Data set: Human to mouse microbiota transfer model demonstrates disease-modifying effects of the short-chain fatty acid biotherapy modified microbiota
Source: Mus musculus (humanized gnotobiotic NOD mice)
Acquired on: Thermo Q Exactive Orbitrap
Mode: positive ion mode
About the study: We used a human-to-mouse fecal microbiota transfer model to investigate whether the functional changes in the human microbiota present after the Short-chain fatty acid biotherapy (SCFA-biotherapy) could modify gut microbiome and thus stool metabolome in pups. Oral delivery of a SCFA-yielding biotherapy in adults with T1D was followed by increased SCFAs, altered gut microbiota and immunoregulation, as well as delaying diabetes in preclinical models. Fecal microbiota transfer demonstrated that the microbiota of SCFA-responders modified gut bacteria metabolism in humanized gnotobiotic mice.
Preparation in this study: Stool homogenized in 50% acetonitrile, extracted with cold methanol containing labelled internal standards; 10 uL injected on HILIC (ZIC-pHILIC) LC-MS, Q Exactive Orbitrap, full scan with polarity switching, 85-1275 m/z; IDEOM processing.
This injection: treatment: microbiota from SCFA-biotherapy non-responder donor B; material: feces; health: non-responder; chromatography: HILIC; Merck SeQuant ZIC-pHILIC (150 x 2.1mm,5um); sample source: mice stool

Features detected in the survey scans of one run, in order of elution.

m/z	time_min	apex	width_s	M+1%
270.1336	9.56	5.3e6	68	-
224.1035	9.56	2.9e6	20	-
400.1596	9.56	2.4e6	71	-
254.1243	9.56	2.4e6	56	-
394.1622	9.56	2.0e6	13	-
277.1397	9.56	1.6e6	18	-
352.1395	9.56	1.6e6	23	-
298.1487	9.56	1.3e6	8	-
355.1869	9.56	1.3e6	38	-
215.1393	9.56	1.1e6	31	-
215.1248	9.56	1.1e6	5	-
292.1400	9.57	5.9e6	106	-
213.1239	9.57	5.8e6	16	-
314.1227	9.57	5.4e6	44	-
324.1445	9.57	4.8e6	26	-
112.0395	9.57	3.2e6	12	-
286.0925	9.57	1.7e6	33	-
233.0660	9.57	1.5e6	15	-
469.1932	9.57	1.1e6	6	-
309.1449	9.59	3.9e6	21	-
264.1450	9.59	2.3e6	57	-
390.1876	9.59	1.7e6	16	-
418.1713	9.59	1.2e6	38	-
212.1042	9.60	2.2e6	13	-
481.3030	9.60	1.9e6	19	-
233.1136	9.60	1.2e6	16	-
141.0662	9.62	2.9e6	34	-
310.1504	9.62	2.7e6	25	-
201.0875	9.62	2.3e6	21	-
247.0818	9.62	1.8e6	27	-
326.1582	9.62	1.3e6	38	-
205.1188	9.63	5.5e6	25	-
266.1139	9.63	3.2e6	21	-
322.1495	9.63	1.2e6	20	-
342.1187	9.63	1.1e6	45	-
294.1804	9.65	5.6e6	19	20
327.1540	9.65	3.6e6	19	-
241.0822	9.65	1.1e6	32	-
330.2142	9.66	2.7e6	18	-
238.0711	9.66	1.9e6	15	-
